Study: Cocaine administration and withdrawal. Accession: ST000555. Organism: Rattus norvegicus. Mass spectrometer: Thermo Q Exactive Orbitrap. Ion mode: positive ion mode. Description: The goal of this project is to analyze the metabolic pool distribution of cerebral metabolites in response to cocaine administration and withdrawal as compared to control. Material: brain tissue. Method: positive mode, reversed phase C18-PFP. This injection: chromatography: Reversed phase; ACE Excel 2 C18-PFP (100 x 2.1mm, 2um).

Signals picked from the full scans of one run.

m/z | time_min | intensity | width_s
424.3 | 0.55 | 3.9e4 | 4
306.9 | 0.55 | 3.7e4 | 6
477.2 | 0.55 | 3.5e4 | 3
479.5 | 0.55 | 3.4e4 | 3
416.6 | 0.55 | 3.3e4 | 4
513.8 | 0.55 | 3.0e4 | 3
470.6 | 0.55 | 2.8e4 | 3
164.3 | 0.56 | 1.1e5 | 4
439.1 | 0.56 | 5.8e4 | 2
332.0 | 0.56 | 4.9e4 | 2
543.0 | 0.56 | 3.9e4 | 7
414.8 | 0.56 | 3.6e4 | 3
444.2 | 0.56 | 3.5e4 | 6
515.5 | 0.56 | 3.4e4 | 3
529.8 | 0.56 | 3.3e4 | 3
431.1 | 0.56 | 3.0e4 | 3
304.7 | 0.57 | 1.0e5 | 4
265.1 | 0.57 | 5.6e4 | 4
306.4 | 0.57 | 4.7e4 | 5
437.0 | 0.57 | 4.0e4 | 2
712.2 | 0.57 | 3.8e4 | 3
404.7 | 0.57 | 3.7e4 | 3
417.4 | 0.57 | 3.7e4 | 3
584.0 | 0.57 | 3.6e4 | 3
482.8 | 0.57 | 3.4e4 | 2
666.8 | 0.57 | 3.1e4 | 2
422.7 | 0.57 | 2.9e4 | 4
485.1 | 0.57 | 2.8e4 | 3
565.5 | 0.57 | 2.7e4 | 3
215.2 | 0.57 | 8.3e4 | 2
301.0 | 0.57 | 3.9e4 | 2
413.0 | 0.57 | 3.8e4 | 4
413.9 | 0.57 | 2.7e4 | 3
489.0 | 0.58 | 3.3e4 | 2
321.1 | 0.58 | 3.2e4 | 2
912.3 | 0.58 | 2.9e4 | 4
171.0 | 0.59 | 8.6e4 | 5
237.0 | 0.59 | 4.4e4 | 4
667.4 | 0.59 | 3.9e4 | 4
472.9 | 0.59 | 3.7e4 | 4
696.2 | 0.59 | 2.9e4 | 4
918.9 | 0.59 | 2.8e4 | 3
540.3 | 0.59 | 2.7e4 | 3
946.6 | 0.59 | 4.5e4 | 5
587.3 | 0.59 | 3.9e4 | 3
812.6 | 0.59 | 3.6e4 | 6
97.1 | 0.59 | 3.5e4 | 3
528.1 | 0.59 | 3.3e4 | 4
748.0 | 0.59 | 3.1e4 | 5
531.6 | 0.59 | 2.8e4 | 3
109.1 | 0.60 | 6.9e4 | 3
648.6 | 0.60 | 5.2e4 | 4
718.1 | 0.60 | 3.7e4 | 2
619.7 | 0.60 | 3.6e4 | 6
908.7 | 0.60 | 3.5e4 | 2
888.4 | 0.60 | 3.2e4 | 5
227.1 | 0.60 | 3.1e4 | 5
608.9 | 0.60 | 3.1e4 | 4
556.0 | 0.60 | 3.0e4 | 5
659.2 | 0.60 | 2.9e4 | 4
630.7 | 0.61 | 9.6e4 | 3
546.8 | 0.61 | 8.2e4 | 2
394.8 | 0.61 | 6.8e4 | 2
596.8 | 0.61 | 6.2e4 | 3
374.9 | 0.61 | 5.7e4 | 2
746.6 | 0.61 | 5.2e4 | 5
292.9 | 0.61 | 4.6e4 | 4
783.7 | 0.61 | 4.6e4 | 2
682.9 | 0.61 | 4.5e4 | 3
800.2 | 0.61 | 4.5e4 | 5
590.0 | 0.61 | 4.2e4 | 3
933.8 | 0.61 | 4.1e4 | 2
458.9 | 0.61 | 4.1e4 | 3
108.5 | 0.61 | 3.8e4 | 2
834.4 | 0.61 | 3.8e4 | 5
784.7 | 0.61 | 3.7e4 | 2
976.0 | 0.61 | 3.7e4 | 4
613.8 | 0.61 | 3.6e4 | 3
562.1 | 0.61 | 3.6e4 | 2
598.7 | 0.61 | 3.6e4 | 3
80.3 | 0.61 | 3.6e4 | 3
586.6 | 0.61 | 3.4e4 | 4
991.4 | 0.61 | 3.1e4 | 3
841.1 | 0.61 | 3.1e4 | 3
504.8 | 0.61 | 3.0e4 | 3
983.9 | 0.61 | 2.9e4 | 3
81.2 | 0.61 | 2.9e4 | 2
410.8 | 0.61 | 1.2e5 | 3
478.8 | 0.61 | 1.2e5 | 3
426.8 | 0.61 | 1.2e5 | 3
562.7 | 0.61 | 1.1e5 | 3
243.0 | 0.61 | 1.1e5 | 3
646.6 | 0.61 | 1.0e5 | 2
442.8 | 0.61 | 8.8e4 | 2
594.7 | 0.61 | 8.7e4 | 3
85.2 | 0.61 | 8.3e4 | 3
662.6 | 0.61 | 7.7e4 | 3
159.1 | 0.61 | 7.4e4 | 3
714.6 | 0.61 | 7.2e4 | 2
678.7 | 0.61 | 7.2e4 | 3
310.9 | 0.61 | 6.7e4 | 3
588.0 | 0.61 | 6.6e4 | 4
223.0 | 0.61 | 6.6e4 | 6
526.8 | 0.61 | 6.1e4 | 3
519.9 | 0.61 | 5.4e4 | 3
671.6 | 0.61 | 5.3e4 | 3
451.9 | 0.61 | 5.2e4 | 2
731.1 | 0.61 | 5.1e4 | 5
762.2 | 0.61 | 4.8e4 | 3
564.8 | 0.61 | 4.7e4 | 3
284.1 | 0.61 | 4.7e4 | 3
462.8 | 0.61 | 4.6e4 | 4
496.8 | 0.61 | 4.3e4 | 4
897.9 | 0.61 | 4.2e4 | 5
814.6 | 0.61 | 4.0e4 | 3
607.2 | 0.61 | 3.8e4 | 3
655.8 | 0.61 | 3.8e4 | 5
882.0 | 0.61 | 3.7e4 | 5
528.5 | 0.61 | 3.7e4 | 3
544.4 | 0.61 | 3.6e4 | 3
360.9 | 0.61 | 3.6e4 | 2
885.5 | 0.61 | 3.5e4 | 5
975.5 | 0.61 | 3.5e4 | 3
635.8 | 0.61 | 3.5e4 | 3
716.8 | 0.61 | 3.4e4 | 3
542.5 | 0.61 | 3.4e4 | 2
971.6 | 0.61 | 3.4e4 | 3
573.0 | 0.61 | 3.3e4 | 6
768.6 | 0.61 | 3.2e4 | 2
748.9 | 0.61 | 3.1e4 | 4
893.5 | 0.61 | 3.1e4 | 4
602.9 | 0.61 | 2.9e4 | 8
892.4 | 0.61 | 2.9e4 | 5
622.8 | 0.61 | 2.9e4 | 4
801.6 | 0.61 | 2.8e4 | 3
797.7 | 0.61 | 2.8e4 | 5
694.2 | 0.61 | 2.8e4 | 3
189.2 | 0.62 | 1.2e5 | 3
193.0 | 0.62 | 8.4e4 | 3
680.8 | 0.62 | 8.0e4 | 4
614.7 | 0.62 | 7.9e4 | 2
512.6 | 0.62 | 6.7e4 | 2
632.6 | 0.62 | 6.5e4 | 3
960.5 | 0.62 | 6.4e4 | 3
827.8 | 0.62 | 5.8e4 | 4
580.6 | 0.62 | 5.6e4 | 4
782.4 | 0.62 | 5.6e4 | 4
535.7 | 0.62 | 5.4e4 | 3
849.6 | 0.62 | 5.4e4 | 2
909.8 | 0.62 | 5.3e4 | 2
664.7 | 0.62 | 5.3e4 | 3
604.8 | 0.62 | 5.2e4 | 3
700.1 | 0.62 | 5.2e4 | 3
530.9 | 0.62 | 5.1e4 | 3
732.6 | 0.62 | 4.9e4 | 4
997.7 | 0.62 | 4.9e4 | 5
951.5 | 0.62 | 4.5e4 | 3
200.2 | 0.62 | 4.4e4 | 3
870.8 | 0.62 | 4.3e4 | 4
552.2 | 0.62 | 4.2e4 | 2
675.8 | 0.62 | 4.2e4 | 2
703.4 | 0.62 | 4.2e4 | 2
435.9 | 0.62 | 4.1e4 | 4
940.3 | 0.62 | 4.0e4 | 6
886.1 | 0.62 | 3.9e4 | 5
621.1 | 0.62 | 3.9e4 | 4
823.5 | 0.62 | 3.8e4 | 3
657.9 | 0.62 | 3.8e4 | 5
383.9 | 0.62 | 3.8e4 | 3
529.8 | 0.62 | 3.8e4 | 2
674.7 | 0.62 | 3.7e4 | 4
666.5 | 0.62 | 3.7e4 | 3
930.4 | 0.62 | 3.7e4 | 4
689.9 | 0.62 | 3.5e4 | 5
802.6 | 0.62 | 3.5e4 | 3
525.1 | 0.62 | 3.4e4 | 5
687.5 | 0.62 | 3.4e4 | 4
654.2 | 0.62 | 3.3e4 | 6
551.4 | 0.62 | 3.2e4 | 3
958.8 | 0.62 | 3.2e4 | 4
567.9 | 0.62 | 3.2e4 | 3
963.5 | 0.62 | 3.1e4 | 3
712.5 | 0.62 | 3.1e4 | 3
420.0 | 0.62 | 3.0e4 | 3
618.8 | 0.62 | 2.9e4 | 5
500.2 | 0.62 | 2.9e4 | 3
921.7 | 0.62 | 2.9e4 | 3
989.4 | 0.62 | 2.8e4 | 5
591.2 | 0.62 | 2.8e4 | 4
296.8 | 0.62 | 1.2e5 | 1
280.8 | 0.62 | 1.2e5 | 1
578.3 | 0.62 | 7.7e4 | 3
84.2 | 0.62 | 7.7e4 | 3
232.1 | 0.62 | 7.6e4 | 3
623.6 | 0.62 | 7.4e4 | 3
983.4 | 0.62 | 7.3e4 | 2
909.5 | 0.62 | 6.6e4 | 3
548.4 | 0.62 | 6.4e4 | 3
866.4 | 0.62 | 6.4e4 | 3
949.4 | 0.62 | 6.4e4 | 3
770.3 | 0.62 | 6.4e4 | 2
863.3 | 0.62 | 6.3e4 | 3
894.1 | 0.62 | 6.2e4 | 2
850.6 | 0.62 | 6.2e4 | 4
936.6 | 0.62 | 6.0e4 | 4
575.9 | 0.62 | 6.0e4 | 2
987.7 | 0.62 | 5.9e4 | 3
737.3 | 0.62 | 5.8e4 | 1
985.7 | 0.62 | 5.8e4 | 3
721.0 | 0.62 | 5.8e4 | 2
597.7 | 0.62 | 5.8e4 | 2
599.0 | 0.62 | 5.6e4 | 4
856.1 | 0.62 | 5.5e4 | 2
958.3 | 0.62 | 5.5e4 | 3
968.6 | 0.62 | 5.4e4 | 3
922.3 | 0.62 | 5.4e4 | 3
902.6 | 0.62 | 5.3e4 | 3
873.4 | 0.62 | 5.2e4 | 1
787.8 | 0.62 | 5.2e4 | 2
843.5 | 0.62 | 5.1e4 | 3
571.0 | 0.62 | 5.1e4 | 3
975.0 | 0.62 | 5.1e4 | 3
852.5 | 0.62 | 5.0e4 | 3
100.2 | 0.62 | 5.0e4 | 1
796.1 | 0.62 | 5.0e4 | 3
809.1 | 0.62 | 4.9e4 | 3
928.7 | 0.62 | 4.9e4 | 3
368.0 | 0.62 | 4.9e4 | 3
861.2 | 0.62 | 4.9e4 | 3
890.4 | 0.62 | 4.8e4 | 3
838.1 | 0.62 | 4.8e4 | 2
741.9 | 0.62 | 4.8e4 | 4
638.6 | 0.62 | 4.8e4 | 3
899.5 | 0.62 | 4.8e4 | 3
694.7 | 0.62 | 4.8e4 | 3
627.9 | 0.62 | 4.7e4 | 4
665.7 | 0.62 | 4.7e4 | 2
955.6 | 0.62 | 4.7e4 | 4
898.6 | 0.62 | 4.7e4 | 5
822.9 | 0.62 | 4.7e4 | 3
735.1 | 0.62 | 4.6e4 | 2
926.8 | 0.62 | 4.5e4 | 4
905.6 | 0.62 | 4.5e4 | 3
754.0 | 0.62 | 4.5e4 | 3
747.1 | 0.62 | 4.4e4 | 2
789.7 | 0.62 | 4.4e4 | 3
793.1 | 0.62 | 4.4e4 | 2
467.8 | 0.62 | 4.4e4 | 3
757.9 | 0.62 | 4.4e4 | 3
799.0 | 0.62 | 4.3e4 | 3
921.0 | 0.62 | 4.3e4 | 3
798.4 | 0.62 | 4.3e4 | 3
645.6 | 0.62 | 4.3e4 | 4
556.9 | 0.62 | 4.2e4 | 5
494.1 | 0.62 | 4.2e4 | 3
724.1 | 0.62 | 4.2e4 | 3
316.0 | 0.62 | 4.1e4 | 3
845.4 | 0.62 | 4.1e4 | 4
462.1 | 0.62 | 4.1e4 | 4
950.8 | 0.62 | 4.1e4 | 3
765.0 | 0.62 | 4.1e4 | 4
775.8 | 0.62 | 4.1e4 | 3
600.2 | 0.62 | 4.1e4 | 3
755.2 | 0.62 | 4.1e4 | 4
744.8 | 0.62 | 4.0e4 | 3
684.6 | 0.62 | 4.0e4 | 3
608.0 | 0.62 | 4.0e4 | 4
550.7 | 0.62 | 4.0e4 | 3
934.7 | 0.62 | 3.9e4 | 4
813.7 | 0.62 | 3.8e4 | 3
824.8 | 0.62 | 3.8e4 | 4
705.7 | 0.62 | 3.8e4 | 3
911.2 | 0.62 | 3.8e4 | 2
523.7 | 0.62 | 3.8e4 | 2
819.1 | 0.62 | 3.7e4 | 3
780.8 | 0.62 | 3.7e4 | 6
626.6 | 0.62 | 3.7e4 | 5
998.1 | 0.62 | 3.7e4 | 3
990.7 | 0.62 | 3.7e4 | 3
947.3 | 0.62 | 3.6e4 | 3
364.4 | 0.62 | 3.6e4 | 1
699.2 | 0.62 | 3.6e4 | 2
621.9 | 0.62 | 3.6e4 | 2
880.2 | 0.62 | 3.6e4 | 4
849.0 | 0.62 | 3.6e4 | 3
963.8 | 0.62 | 3.6e4 | 3
573.8 | 0.62 | 3.6e4 | 5
976.7 | 0.62 | 3.5e4 | 4
636.8 | 0.62 | 3.5e4 | 3
516.7 | 0.62 | 3.5e4 | 4
487.7 | 0.62 | 3.5e4 | 6
641.3 | 0.62 | 3.4e4 | 5
605.9 | 0.62 | 3.4e4 | 4
566.7 | 0.62 | 3.4e4 | 6
779.7 | 0.62 | 3.4e4 | 4
971.9 | 0.62 | 3.3e4 | 5
697.1 | 0.62 | 3.3e4 | 4
773.6 | 0.62 | 3.3e4 | 5
984.8 | 0.62 | 3.3e4 | 3
977.1 | 0.62 | 3.3e4 | 5
453.9 | 0.62 | 3.3e4 | 2
464.7 | 0.62 | 3.3e4 | 4
656.8 | 0.62 | 3.3e4 | 5
511.7 | 0.62 | 3.2e4 | 3
553.1 | 0.62 | 3.2e4 | 3
806.7 | 0.62 | 3.2e4 | 5
752.9 | 0.62 | 3.2e4 | 5
931.8 | 0.62 | 3.0e4 | 5
565.8 | 0.62 | 2.9e4 | 3
689.4 | 0.62 | 2.9e4 | 3
747.7 | 0.62 | 2.8e4 | 3
635.4 | 0.62 | 2.8e4 | 6
518.9 | 0.62 | 2.8e4 | 1
642.9 | 0.62 | 2.7e4 | 7
349.1 | 0.63 | 1.1e5 | 2
164.1 | 0.63 | 1.1e5 | 1
950.1 | 0.63 | 8.3e4 | 2
836.6 | 0.63 | 8.2e4 | 2
980.2 | 0.63 | 8.2e4 | 2
114.1 | 0.63 | 8.1e4 | 2
875.4 | 0.63 | 8.0e4 | 3
969.2 | 0.63 | 7.6e4 | 2
112.1 | 0.63 | 7.3e4 | 2
830.7 | 0.63 | 7.1e4 | 3
514.7 | 0.63 | 6.8e4 | 3
831.7 | 0.63 | 6.8e4 | 3
838.5 | 0.63 | 6.7e4 | 3
924.5 | 0.63 | 6.6e4 | 3
944.4 | 0.63 | 6.1e4 | 3
743.2 | 0.63 | 6.0e4 | 3
884.5 | 0.63 | 6.0e4 | 3
881.7 | 0.63 | 5.8e4 | 2
892.9 | 0.63 | 5.8e4 | 2
856.4 | 0.63 | 5.7e4 | 3
806.0 | 0.63 | 5.6e4 | 3
759.9 | 0.63 | 5.6e4 | 3
937.0 | 0.63 | 5.4e4 | 3
982.0 | 0.63 | 5.4e4 | 5
846.3 | 0.63 | 5.4e4 | 3
790.8 | 0.63 | 5.4e4 | 3
786.7 | 0.63 | 5.4e4 | 4
792.0 | 0.63 | 5.4e4 | 2
795.4 | 0.63 | 5.3e4 | 2
927.7 | 0.63 | 5.2e4 | 3
740.2 | 0.63 | 5.2e4 | 4
771.9 | 0.63 | 5.2e4 | 3
916.2 | 0.63 | 5.1e4 | 2
993.0 | 0.63 | 4.9e4 | 4
203.2 | 0.63 | 4.9e4 | 2
584.5 | 0.63 | 4.8e4 | 3
860.1 | 0.63 | 4.8e4 | 2
625.6 | 0.63 | 4.8e4 | 3
835.1 | 0.63 | 4.8e4 | 3
829.7 | 0.63 | 4.7e4 | 2
919.4 | 0.63 | 4.7e4 | 2
676.7 | 0.63 | 4.6e4 | 2
887.2 | 0.63 | 4.5e4 | 4
756.2 | 0.63 | 4.5e4 | 6
900.7 | 0.63 | 4.4e4 | 2
996.5 | 0.63 | 4.4e4 | 5
854.8 | 0.63 | 4.3e4 | 3
840.1 | 0.63 | 4.2e4 | 4
991.8 | 0.63 | 4.2e4 | 3
816.7 | 0.63 | 4.2e4 | 4
818.3 | 0.63 | 4.2e4 | 3
527.5 | 0.63 | 4.1e4 | 2
979.3 | 0.63 | 4.1e4 | 3
986.3 | 0.63 | 4.1e4 | 3
736.0 | 0.63 | 4.0e4 | 5
933.1 | 0.63 | 4.0e4 | 3
707.7 | 0.63 | 4.0e4 | 4
935.7 | 0.63 | 4.0e4 | 5
611.9 | 0.63 | 3.9e4 | 4
702.2 | 0.63 | 3.8e4 | 3
681.6 | 0.63 | 3.8e4 | 3
781.4 | 0.63 | 3.8e4 | 2
920.0 | 0.63 | 3.7e4 | 4
881.0 | 0.63 | 3.7e4 | 3
977.8 | 0.63 | 3.7e4 | 4
691.8 | 0.63 | 3.6e4 | 3
679.9 | 0.63 | 3.6e4 | 6
218.1 | 0.63 | 3.5e4 | 3
488.1 | 0.63 | 3.5e4 | 8
821.1 | 0.63 | 3.5e4 | 4
718.5 | 0.63 | 3.4e4 | 2
853.9 | 0.63 | 3.4e4 | 3
499.5 | 0.63 | 3.4e4 | 3
690.6 | 0.63 | 3.3e4 | 3
710.5 | 0.63 | 3.3e4 | 4
805.0 | 0.63 | 3.2e4 | 4
654.9 | 0.63 | 3.2e4 | 3
427.9 | 0.63 | 3.1e4 | 7
549.8 | 0.63 | 2.9e4 | 3
753.4 | 0.63 | 2.9e4 | 3
591.8 | 0.63 | 2.8e4 | 6
609.8 | 0.63 | 2.8e4 | 5
318.1 | 0.64 | 8.7e4 | 2
917.7 | 0.64 | 5.5e4 | 3
201.1 | 0.64 | 4.5e4 | 6
914.0 | 0.64 | 4.3e4 | 2
